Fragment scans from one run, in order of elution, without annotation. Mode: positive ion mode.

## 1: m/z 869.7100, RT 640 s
|ProductMz|Abundance|
|:-:|:-:|
|85.104|28|
|89.062|21|
|97.104|13|
|99.119|19|
|111.119|15|
|113.135|25|
|117.093|30|
|127.151|33|
|133.088|18|
|141.166|28|
|155.183|15|
|169.198|17|
|175.136|26|
|191.132|16|
|197.230|74|
|213.225|14|
|241.257|48|
|271.268|33|
|285.284|24|
|329.312|100|
|330.315|23|
|387.355|20|

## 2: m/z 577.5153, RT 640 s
|ProductMz|Abundance|
|:-:|:-:|
|71.088|30|
|83.088|16|
|85.104|100|
|87.084|21|
|89.062|12|
|97.104|40|
|99.120|23|
|103.077|37|
|111.118|22|
|113.134|42|
|117.094|49|
|125.134|14|
|127.151|37|
|133.088|23|
|141.166|30|
|155.183|31|
|169.198|22|
|175.135|13|
|183.214|14|
|225.262|35|
|327.332|47|
|385.375|17|

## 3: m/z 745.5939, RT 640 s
|ProductMz|Abundance|
|:-:|:-:|
|745.594|100|
|745.959|1|

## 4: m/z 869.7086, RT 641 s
|ProductMz|Abundance|
|:-:|:-:|
|85.103|32|
|89.062|16|
|99.119|20|
|103.078|18|
|111.119|14|
|113.135|29|
|117.093|31|
|127.150|29|
|133.089|14|
|141.166|19|
|169.198|39|
|175.136|27|
|191.131|14|
|197.230|52|
|213.225|34|
|241.257|35|
|271.268|77|
|272.272|16|
|285.284|21|
|329.311|100|
|330.315|22|
|387.354|16|

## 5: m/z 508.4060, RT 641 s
|ProductMz|Abundance|
|:-:|:-:|
|59.053|4|
|71.089|5|
|73.030|3|
|73.066|4|
|85.104|19|
|87.047|4|
|89.062|40|
|99.119|4|
|102.071|4|
|109.077|6|
|113.135|4|
|117.092|24|
|127.151|3|
|131.091|4|
|133.089|100|
|134.090|3|
|140.095|4|
|175.136|6|
|177.115|18|
|191.129|4|
|221.144|4|
|279.185|6|

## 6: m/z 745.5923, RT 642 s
|ProductMz|Abundance|
|:-:|:-:|
|745.593|100|
|745.957|1|
|746.052|1|

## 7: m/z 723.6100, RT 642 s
|ProductMz|Abundance|
|:-:|:-:|
|71.088|15|
|85.103|39|
|87.082|15|
|97.103|12|
|99.119|18|
|103.077|38|
|111.119|12|
|113.134|22|
|117.093|19|
|125.134|8|
|127.150|29|
|141.166|31|
|155.182|17|
|175.136|9|
|197.229|65|
|198.233|11|
|241.256|32|
|242.260|6|
|299.299|100|
|300.302|21|
|357.342|32|
|358.346|9|

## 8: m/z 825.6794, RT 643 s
|ProductMz|Abundance|
|:-:|:-:|
|71.088|8|
|85.103|19|
|87.046|6|
|89.062|67|
|99.119|9|
|111.118|7|
|113.134|11|
|117.093|18|
|127.150|14|
|129.093|7|
|131.109|42|
|141.166|12|
|147.104|31|
|155.182|7|
|175.135|11|
|197.230|25|
|241.256|8|
|285.283|100|
|286.287|20|
|343.326|84|
|344.330|20|
|401.368|7|

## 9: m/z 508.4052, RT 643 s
|ProductMz|Abundance|
|:-:|:-:|
|71.087|5|
|85.102|21|
|87.044|5|
|89.062|60|
|103.078|5|
|109.077|7|
|115.078|6|
|117.093|23|
|127.154|6|
|129.093|6|
|133.089|100|
|175.138|6|
|177.113|20|
|191.130|6|
|279.186|5|

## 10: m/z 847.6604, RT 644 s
|ProductMz|Abundance|
|:-:|:-:|
|847.661|100|
|848.049|1|

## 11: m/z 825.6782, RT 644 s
|ProductMz|Abundance|
|:-:|:-:|
|71.088|8|
|85.103|21|
|87.046|7|
|89.062|72|
|99.118|10|
|111.119|7|
|113.134|12|
|117.093|18|
|127.150|15|
|129.093|8|
|131.108|45|
|141.166|14|
|147.104|35|
|155.182|9|
|175.135|12|
|197.229|25|
|241.256|8|
|285.283|100|
|286.286|20|
|343.326|88|
|344.329|22|
|401.369|7|

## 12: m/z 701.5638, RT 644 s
|ProductMz|Abundance|
|:-:|:-:|
|701.564|100|

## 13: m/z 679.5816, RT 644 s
|ProductMz|Abundance|
|:-:|:-:|
|71.088|15|
|85.103|45|
|87.046|15|
|89.062|100|
|97.103|14|
|99.118|18|
|111.118|10|
|113.134|14|
|117.092|18|
|127.149|17|
|131.108|38|
|141.166|17|
|147.104|39|
|155.182|17|
|225.261|19|
|313.315|65|
|314.319|12|
|371.357|48|
|372.361|13|
|676.482|31|
|676.984|26|
|677.489|12|

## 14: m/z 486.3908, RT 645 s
|ProductMz|Abundance|
|:-:|:-:|
|59.053|4|
|71.088|10|
|85.105|30|
|87.046|18|
|87.080|4|
|89.062|100|
|90.065|9|
|99.083|5|
|109.078|5|
|113.133|7|
|115.075|5|
|117.092|33|
|118.094|6|
|133.087|36|
|134.093|4|
|147.103|10|
|175.133|17|
|177.114|50|
|178.120|7|
|233.179|9|
|235.157|9|
|486.392|7|

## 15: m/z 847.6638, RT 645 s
|ProductMz|Abundance|
|:-:|:-:|
|847.664|100|
|848.054|1|

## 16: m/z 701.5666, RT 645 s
|ProductMz|Abundance|
|:-:|:-:|
|701.567|100|

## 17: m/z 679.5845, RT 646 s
|ProductMz|Abundance|
|:-:|:-:|
|71.088|32|
|85.103|83|
|89.062|100|
|97.103|18|
|99.119|28|
|113.134|29|
|117.093|57|
|127.150|31|
|131.109|36|
|141.166|30|
|147.104|31|
|155.182|26|
|175.135|16|
|197.231|29|
|225.262|16|
|255.272|30|
|313.316|83|
|314.320|17|
|371.358|49|
|676.484|65|
|676.986|42|
|677.489|28|

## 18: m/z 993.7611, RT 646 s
|ProductMz|Abundance|
|:-:|:-:|
|993.761|100|

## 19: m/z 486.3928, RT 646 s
|ProductMz|Abundance|
|:-:|:-:|
|59.055|5|
|71.088|15|
|85.104|25|
|87.047|10|
|87.066|5|
|89.062|100|
|90.063|5|
|99.083|8|
|111.118|5|
|115.076|7|
|117.093|36|
|131.075|5|
|131.109|7|
|133.088|38|
|147.106|15|
|175.135|13|
|177.116|54|
|178.118|8|
|235.161|7|
|309.230|5|
|315.296|6|
|486.396|7|

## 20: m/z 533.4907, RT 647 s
|ProductMz|Abundance|
|:-:|:-:|
|59.054|8|
|71.089|44|
|83.088|9|
|85.104|100|
|97.105|9|
|99.119|24|
|111.119|9|
|113.135|19|
|117.094|38|
|127.150|13|
|133.089|7|
|141.167|20|
|155.183|20|
|169.198|10|
|175.137|7|
|183.215|11|
|225.263|15|
|283.305|11|
|341.351|10|
|530.389|14|
|530.891|11|
|531.396|7|

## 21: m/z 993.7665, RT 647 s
|ProductMz|Abundance|
|:-:|:-:|
|993.766|100|

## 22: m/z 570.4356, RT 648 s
|ProductMz|Abundance|
|:-:|:-:|
|85.105|14|
|89.063|34|
|117.094|27|
|133.090|27|
|177.117|33|
|197.231|14|
|257.252|21|
|285.285|14|
|289.169|100|
|290.172|15|
|329.314|15|
|345.195|45|
|347.209|13|
|385.265|23|
|399.280|35|
|413.296|47|
|425.335|18|
|427.314|45|
|501.386|20|
|541.421|20|
|559.429|19|
|563.390|16|

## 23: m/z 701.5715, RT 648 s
|ProductMz|Abundance|
|:-:|:-:|
|701.572|100|
|701.925|1|

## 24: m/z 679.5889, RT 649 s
|ProductMz|Abundance|
|:-:|:-:|
|71.088|40|
|85.104|100|
|97.104|11|
|99.120|30|
|111.119|12|
|113.136|32|
|117.094|90|
|127.151|39|
|141.167|39|
|155.184|29|
|175.137|24|
|197.231|70|
|198.235|10|
|233.180|11|
|251.192|9|
|255.274|64|
|256.279|11|
|313.318|79|
|314.322|16|
|676.491|31|
|676.992|23|
|677.496|11|

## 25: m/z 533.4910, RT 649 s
|ProductMz|Abundance|
|:-:|:-:|
|59.053|8|
|71.088|29|
|83.088|6|
|85.104|100|
|86.108|10|
|87.047|5|
|89.062|23|
|97.104|10|
|99.120|26|
|111.115|6|
|113.134|16|
|117.093|43|
|127.151|10|
|129.095|5|
|133.090|36|
|141.166|17|
|155.182|14|
|169.200|13|
|225.263|14|
|341.352|10|
|530.393|5|
|531.391|6|

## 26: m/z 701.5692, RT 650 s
|ProductMz|Abundance|
|:-:|:-:|
|701.570|100|
|701.923|1|
|702.015|1|

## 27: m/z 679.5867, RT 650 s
|ProductMz|Abundance|
|:-:|:-:|
|71.088|40|
|85.104|100|
|97.104|10|
|99.119|33|
|101.099|6|
|111.119|12|
|113.135|30|
|115.078|7|
|117.094|85|
|118.098|6|
|127.151|39|
|141.167|42|
|155.183|27|
|175.137|21|
|197.231|60|
|198.235|10|
|233.180|9|
|251.190|6|
|255.274|52|
|256.277|10|
|313.317|70|
|314.320|17|

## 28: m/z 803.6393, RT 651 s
|ProductMz|Abundance|
|:-:|:-:|
|803.640|100|

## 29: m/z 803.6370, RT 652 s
|ProductMz|Abundance|
|:-:|:-:|
|803.637|100|

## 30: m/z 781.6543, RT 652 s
|ProductMz|Abundance|
|:-:|:-:|
|71.088|12|
|85.103|26|
|87.083|11|
|97.103|11|
|99.119|13|
|103.078|30|
|111.119|11|
|113.135|21|
|117.093|19|
|125.135|8|
|127.150|25|
|141.166|23|
|155.182|14|
|175.136|11|
|197.230|51|
|198.233|9|
|241.257|30|
|242.260|6|
|299.300|100|
|300.304|23|
|357.342|44|
|358.346|12|

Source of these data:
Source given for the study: food metagenome
MS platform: maXis
Study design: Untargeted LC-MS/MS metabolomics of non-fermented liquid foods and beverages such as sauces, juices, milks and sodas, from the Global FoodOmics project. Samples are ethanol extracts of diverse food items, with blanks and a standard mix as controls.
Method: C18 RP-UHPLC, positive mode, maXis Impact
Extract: ethanol
Title: GFOP - Food - Plate8 normalLQ
Keywords: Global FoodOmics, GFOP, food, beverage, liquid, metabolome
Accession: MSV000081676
